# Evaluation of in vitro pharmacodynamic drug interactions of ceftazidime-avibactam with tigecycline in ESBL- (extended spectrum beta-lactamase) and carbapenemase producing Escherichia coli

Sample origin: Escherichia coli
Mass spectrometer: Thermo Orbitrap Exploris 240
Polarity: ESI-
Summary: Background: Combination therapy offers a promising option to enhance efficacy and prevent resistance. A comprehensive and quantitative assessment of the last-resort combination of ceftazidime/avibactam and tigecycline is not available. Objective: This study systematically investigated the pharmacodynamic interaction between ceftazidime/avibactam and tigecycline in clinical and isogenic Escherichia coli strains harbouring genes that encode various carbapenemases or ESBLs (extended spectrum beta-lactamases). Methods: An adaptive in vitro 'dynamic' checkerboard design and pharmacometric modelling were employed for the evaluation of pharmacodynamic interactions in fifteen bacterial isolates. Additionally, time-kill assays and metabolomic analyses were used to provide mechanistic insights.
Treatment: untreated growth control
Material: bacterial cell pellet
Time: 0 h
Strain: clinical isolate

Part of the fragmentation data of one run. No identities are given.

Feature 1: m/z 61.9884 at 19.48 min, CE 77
# High, >20%
61.988
# Mid, 5-20%
45.994

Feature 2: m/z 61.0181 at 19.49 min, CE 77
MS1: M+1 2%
# High, >20%
61.018
# Low, <5%
60.993

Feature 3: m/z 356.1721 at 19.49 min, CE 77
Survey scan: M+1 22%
# High, >20%
55.540, 122.844, 185.665, 219.769

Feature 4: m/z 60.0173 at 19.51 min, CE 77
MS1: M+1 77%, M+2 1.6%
# High, >20%
60.017
# Low, <5%
59.985

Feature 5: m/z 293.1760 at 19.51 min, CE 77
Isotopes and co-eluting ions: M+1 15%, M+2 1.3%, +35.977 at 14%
# High, >20%
220.147, 221.155, 236.106
# Mid, 5-20%
71.014, 192.116, 293.179
# Low, <5%
96.960

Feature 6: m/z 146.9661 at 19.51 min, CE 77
# High, >20%
61.988
# Low, <5%
45.994, 100.965

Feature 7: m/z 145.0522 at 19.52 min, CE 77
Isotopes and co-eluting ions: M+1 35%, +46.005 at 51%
# High, >20%
48.014, 98.556

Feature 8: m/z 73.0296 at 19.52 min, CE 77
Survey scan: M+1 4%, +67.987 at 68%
# High, >20%
73.030
# Low, <5%
60.103

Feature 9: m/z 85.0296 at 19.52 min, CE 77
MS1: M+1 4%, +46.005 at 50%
# High, >20%
51.924, 85.030

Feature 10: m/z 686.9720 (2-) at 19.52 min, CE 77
# High, >20%
152.996, 253.217, 255.233, 281.250, 282.250
# Mid, 5-20%
231.483, 285.371, 385.356, 404.893, 989.281

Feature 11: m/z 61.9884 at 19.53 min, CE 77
# High, >20%
61.988
# Mid, 5-20%
45.994

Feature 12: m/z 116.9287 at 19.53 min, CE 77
# High, >20%
99.926, 116.929
# Low, <5%
40.386, 47.604, 50.330, 67.136, 86.896, 105.536

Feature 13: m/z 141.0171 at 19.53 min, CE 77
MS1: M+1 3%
# High, >20%
59.014

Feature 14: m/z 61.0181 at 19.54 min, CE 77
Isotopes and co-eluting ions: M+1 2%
# High, >20%
61.018
# Low, <5%
60.993

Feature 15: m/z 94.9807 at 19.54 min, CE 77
# High, >20%
76.970, 94.981

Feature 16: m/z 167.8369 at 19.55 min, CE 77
# High, >20%
132.868
# Mid, 5-20%
95.227, 106.214, 106.615, 137.872, 141.636, 167.837

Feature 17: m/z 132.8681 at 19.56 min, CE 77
# High, >20%
132.868
# Mid, 5-20%
65.015

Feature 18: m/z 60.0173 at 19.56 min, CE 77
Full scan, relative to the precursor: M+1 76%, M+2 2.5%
# High, >20%
60.017
# Low, <5%
59.985

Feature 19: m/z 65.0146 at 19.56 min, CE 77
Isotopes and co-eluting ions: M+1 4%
# High, >20%
65.015
# Low, <5%
47.926

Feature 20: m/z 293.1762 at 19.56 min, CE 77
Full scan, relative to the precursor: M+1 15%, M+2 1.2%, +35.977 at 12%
# High, >20%
220.147, 221.155, 236.106
# Mid, 5-20%
192.116
# Low, <5%
71.014, 96.960, 274.881, 293.179

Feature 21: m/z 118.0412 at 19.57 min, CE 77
# High, >20%
64.019, 65.015, 77.015, 91.031, 100.926, 118.041

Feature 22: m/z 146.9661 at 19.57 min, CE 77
# High, >20%
61.988
# Low, <5%
45.994, 51.478, 51.815, 63.545, 104.518, 128.959

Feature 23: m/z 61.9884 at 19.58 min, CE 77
# High, >20%
61.988
# Mid, 5-20%
45.994

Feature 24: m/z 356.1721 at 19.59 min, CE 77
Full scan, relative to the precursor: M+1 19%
# High, >20%
65.004, 112.960, 224.745, 234.781

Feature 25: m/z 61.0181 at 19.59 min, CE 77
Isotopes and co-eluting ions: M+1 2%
# High, >20%
61.018
# Low, <5%
60.993

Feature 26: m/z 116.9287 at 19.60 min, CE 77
# High, >20%
99.926, 116.929
# Low, <5%
73.030, 90.010

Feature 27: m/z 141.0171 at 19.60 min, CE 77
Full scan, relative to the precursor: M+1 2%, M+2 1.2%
# High, >20%
59.014
# Low, <5%
64.972

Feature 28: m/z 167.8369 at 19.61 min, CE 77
# High, >20%
132.868
# Mid, 5-20%
44.802, 46.210, 46.500, 49.570, 61.503, 62.968, 78.660, 167.838

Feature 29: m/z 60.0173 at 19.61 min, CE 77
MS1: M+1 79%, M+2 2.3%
# High, >20%
60.017
# Low, <5%
59.985

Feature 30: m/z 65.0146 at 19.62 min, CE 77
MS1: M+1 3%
# High, >20%
65.015
# Low, <5%
64.007

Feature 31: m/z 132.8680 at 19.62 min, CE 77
# High, >20%
132.868
# Mid, 5-20%
43.146, 48.456, 59.728, 123.377

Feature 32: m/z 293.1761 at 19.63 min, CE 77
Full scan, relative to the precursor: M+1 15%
# High, >20%
220.147, 221.155, 236.106
# Mid, 5-20%
71.014, 192.115, 293.178
# Low, <5%
96.960, 274.883

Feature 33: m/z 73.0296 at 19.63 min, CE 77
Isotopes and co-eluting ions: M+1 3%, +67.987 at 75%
# High, >20%
73.030
# Low, <5%
44.563

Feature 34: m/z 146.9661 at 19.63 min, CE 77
# High, >20%
61.988
# Low, <5%
45.993, 120.058

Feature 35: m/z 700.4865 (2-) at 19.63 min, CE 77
# High, >20%
253.218, 255.233, 281.247
# Mid, 5-20%
152.800, 159.045, 253.711, 304.650, 429.534, 757.301, 978.024, 1217.979

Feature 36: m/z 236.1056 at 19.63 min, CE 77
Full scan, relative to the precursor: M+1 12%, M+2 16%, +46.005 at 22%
# High, >20%
174.826, 177.092, 192.115, 229.859, 236.105

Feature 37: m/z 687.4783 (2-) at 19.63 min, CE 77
# High, >20%
152.997, 253.218, 255.233, 281.249, 1031.942
# Mid, 5-20%
370.918, 1273.276

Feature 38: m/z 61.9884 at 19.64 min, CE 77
# High, >20%
61.988
# Mid, 5-20%
45.994

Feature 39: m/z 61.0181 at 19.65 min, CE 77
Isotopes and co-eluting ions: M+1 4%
# High, >20%
61.018
# Low, <5%
47.962

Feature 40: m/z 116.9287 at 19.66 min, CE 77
# High, >20%
99.926, 116.929
# Low, <5%
64.109, 108.198, 112.744

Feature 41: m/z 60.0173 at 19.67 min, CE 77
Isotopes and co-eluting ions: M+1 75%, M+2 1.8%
# High, >20%
60.017
# Low, <5%
59.986

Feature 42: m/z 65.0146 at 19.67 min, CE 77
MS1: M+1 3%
# High, >20%
65.015
# Low, <5%
55.173

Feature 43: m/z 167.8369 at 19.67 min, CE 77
# High, >20%
132.868
# Mid, 5-20%
42.821, 43.942, 57.721, 58.758, 70.715, 87.436, 154.250

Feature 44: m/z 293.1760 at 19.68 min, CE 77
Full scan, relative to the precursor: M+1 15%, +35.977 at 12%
# High, >20%
220.147, 221.155, 236.106
# Mid, 5-20%
71.014, 192.115, 293.179

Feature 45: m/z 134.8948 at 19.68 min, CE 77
# High, >20%
134.895
# Mid, 5-20%
99.926
# Low, <5%
41.944, 78.905, 88.116, 119.140

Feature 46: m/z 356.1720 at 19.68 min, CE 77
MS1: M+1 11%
# High, >20%
54.316, 78.943

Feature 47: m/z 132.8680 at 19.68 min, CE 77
# High, >20%
132.868
# Mid, 5-20%
40.226, 40.461, 54.179, 65.015, 65.447, 74.201

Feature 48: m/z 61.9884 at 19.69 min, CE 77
# High, >20%
61.988
# Mid, 5-20%
45.994

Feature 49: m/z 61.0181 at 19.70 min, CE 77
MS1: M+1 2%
# High, >20%
61.018
# Low, <5%
60.985, 60.993

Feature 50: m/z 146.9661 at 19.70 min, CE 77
# High, >20%
61.988
# Low, <5%
41.014, 53.691, 57.144, 64.576, 135.369, 138.868

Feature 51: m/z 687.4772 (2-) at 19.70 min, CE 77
# High, >20%
152.891, 158.893, 253.218, 254.221, 255.233, 281.249, 587.396

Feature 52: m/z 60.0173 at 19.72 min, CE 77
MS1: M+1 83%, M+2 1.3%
# High, >20%
60.017
# Low, <5%
59.985

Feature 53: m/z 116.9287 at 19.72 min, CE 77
# High, >20%
99.926, 116.929
# Low, <5%
44.856, 48.594, 48.629, 55.228, 92.466, 104.196

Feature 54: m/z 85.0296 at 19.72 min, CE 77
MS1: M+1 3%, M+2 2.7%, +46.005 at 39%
# High, >20%
44.492, 85.030

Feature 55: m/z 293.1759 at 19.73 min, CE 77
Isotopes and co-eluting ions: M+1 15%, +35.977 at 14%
# High, >20%
220.147, 221.155, 236.106
# Mid, 5-20%
71.014, 192.116, 293.179
# Low, <5%
96.960, 274.881

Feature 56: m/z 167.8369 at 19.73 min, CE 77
# High, >20%
132.868
# Mid, 5-20%
45.652, 105.559, 121.757, 136.501, 155.446

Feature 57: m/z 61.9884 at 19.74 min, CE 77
# High, >20%
61.988
# Mid, 5-20%
45.994

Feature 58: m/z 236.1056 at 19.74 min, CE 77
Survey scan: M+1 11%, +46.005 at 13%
# High, >20%
55.084, 76.986, 94.062, 176.948, 187.926, 192.117, 236.106

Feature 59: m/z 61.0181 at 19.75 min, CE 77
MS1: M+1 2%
# High, >20%
61.018
# Low, <5%
60.993

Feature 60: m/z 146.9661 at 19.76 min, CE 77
# High, >20%
61.988
# Low, <5%
43.763, 45.994, 46.842, 65.653, 85.029

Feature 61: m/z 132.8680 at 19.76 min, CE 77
# High, >20%
65.015, 132.868
# Mid, 5-20%
103.050, 106.041

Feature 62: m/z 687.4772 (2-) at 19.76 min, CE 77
# High, >20%
152.996, 202.079, 253.217, 255.233, 256.239, 281.250, 873.397
# Mid, 5-20%
145.819, 161.626

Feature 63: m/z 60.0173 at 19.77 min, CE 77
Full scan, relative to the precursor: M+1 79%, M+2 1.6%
# High, >20%
60.017
# Low, <5%
59.985

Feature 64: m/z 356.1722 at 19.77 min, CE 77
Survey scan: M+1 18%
# High, >20%
145.456, 251.231, 300.881, 345.870

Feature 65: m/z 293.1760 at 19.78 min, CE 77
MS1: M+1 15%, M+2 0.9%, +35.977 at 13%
# High, >20%
220.147, 221.155, 236.106
# Mid, 5-20%
71.014, 192.117, 293.178
# Low, <5%
96.961

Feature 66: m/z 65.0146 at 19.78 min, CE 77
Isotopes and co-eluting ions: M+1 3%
# High, >20%
65.015
# Low, <5%
49.594, 59.173

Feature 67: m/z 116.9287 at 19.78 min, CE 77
# High, >20%
99.926, 116.929
# Low, <5%
48.977, 73.030, 90.010

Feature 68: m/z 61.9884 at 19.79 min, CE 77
# High, >20%
61.988
# Mid, 5-20%
45.994

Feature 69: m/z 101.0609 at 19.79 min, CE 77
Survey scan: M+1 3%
# High, >20%
101.061

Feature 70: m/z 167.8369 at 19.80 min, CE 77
# High, >20%
132.868
# Mid, 5-20%
105.894, 162.831, 167.836

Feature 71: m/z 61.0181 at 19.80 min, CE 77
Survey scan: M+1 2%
# High, >20%
61.018
# Low, <5%
60.993

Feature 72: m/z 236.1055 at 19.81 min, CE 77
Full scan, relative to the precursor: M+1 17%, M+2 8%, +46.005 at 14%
# High, >20%
71.058, 152.188, 177.091, 192.117, 236.105

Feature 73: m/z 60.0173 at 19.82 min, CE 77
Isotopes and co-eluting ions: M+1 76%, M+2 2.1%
# High, >20%
60.017
# Low, <5%
59.985

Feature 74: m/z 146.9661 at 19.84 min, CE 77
# High, >20%
61.988
# Low, <5%
57.247

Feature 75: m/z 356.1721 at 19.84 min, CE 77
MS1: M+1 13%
# High, >20%
179.311, 204.537

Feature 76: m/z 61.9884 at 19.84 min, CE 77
# High, >20%
61.988
# Mid, 5-20%
45.994

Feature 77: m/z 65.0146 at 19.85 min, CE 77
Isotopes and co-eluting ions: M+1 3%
# High, >20%
65.015
# Low, <5%
64.007

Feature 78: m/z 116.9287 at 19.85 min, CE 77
# High, >20%
99.926, 116.929
# Low, <5%
90.010

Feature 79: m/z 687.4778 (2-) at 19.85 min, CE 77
# High, >20%
152.995, 253.218, 255.233, 281.249
# Mid, 5-20%
171.166, 254.224, 260.538, 495.415, 596.109

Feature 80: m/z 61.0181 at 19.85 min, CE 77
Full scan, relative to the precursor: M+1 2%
# High, >20%
61.018
# Low, <5%
60.993

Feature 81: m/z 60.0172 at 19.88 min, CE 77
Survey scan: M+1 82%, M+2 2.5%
# High, >20%
60.017
# Low, <5%
59.986

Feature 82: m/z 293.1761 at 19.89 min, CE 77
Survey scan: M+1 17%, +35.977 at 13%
# High, >20%
220.147, 221.155, 236.106
# Mid, 5-20%
71.014, 192.116, 293.179
# Low, <5%
96.960, 193.161, 274.883

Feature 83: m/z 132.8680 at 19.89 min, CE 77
# High, >20%
132.868
# Mid, 5-20%
41.014, 62.092, 65.015, 106.041

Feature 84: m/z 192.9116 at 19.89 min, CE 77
# High, >20%
84.110, 97.932, 174.901, 192.912

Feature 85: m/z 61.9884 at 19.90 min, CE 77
# High, >20%
61.988
# Mid, 5-20%
45.994

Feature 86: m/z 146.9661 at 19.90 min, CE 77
# High, >20%
61.988
# Mid, 5-20%
45.994
# Low, <5%
51.954, 75.095, 87.945

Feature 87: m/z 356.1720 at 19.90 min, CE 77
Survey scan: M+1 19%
# High, >20%
50.124, 211.014, 222.604, 235.215

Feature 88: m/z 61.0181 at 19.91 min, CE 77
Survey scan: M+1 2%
# High, >20%
61.018
# Low, <5%
60.993

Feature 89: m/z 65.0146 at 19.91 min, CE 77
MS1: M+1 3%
# High, >20%
65.015
# Low, <5%
64.007

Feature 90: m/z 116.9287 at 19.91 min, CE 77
# High, >20%
99.926, 116.929
# Low, <5%
75.014, 90.010, 114.042

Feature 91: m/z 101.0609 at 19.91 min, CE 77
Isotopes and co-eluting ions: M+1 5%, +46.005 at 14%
# High, >20%
101.061
# Low, <5%
40.618
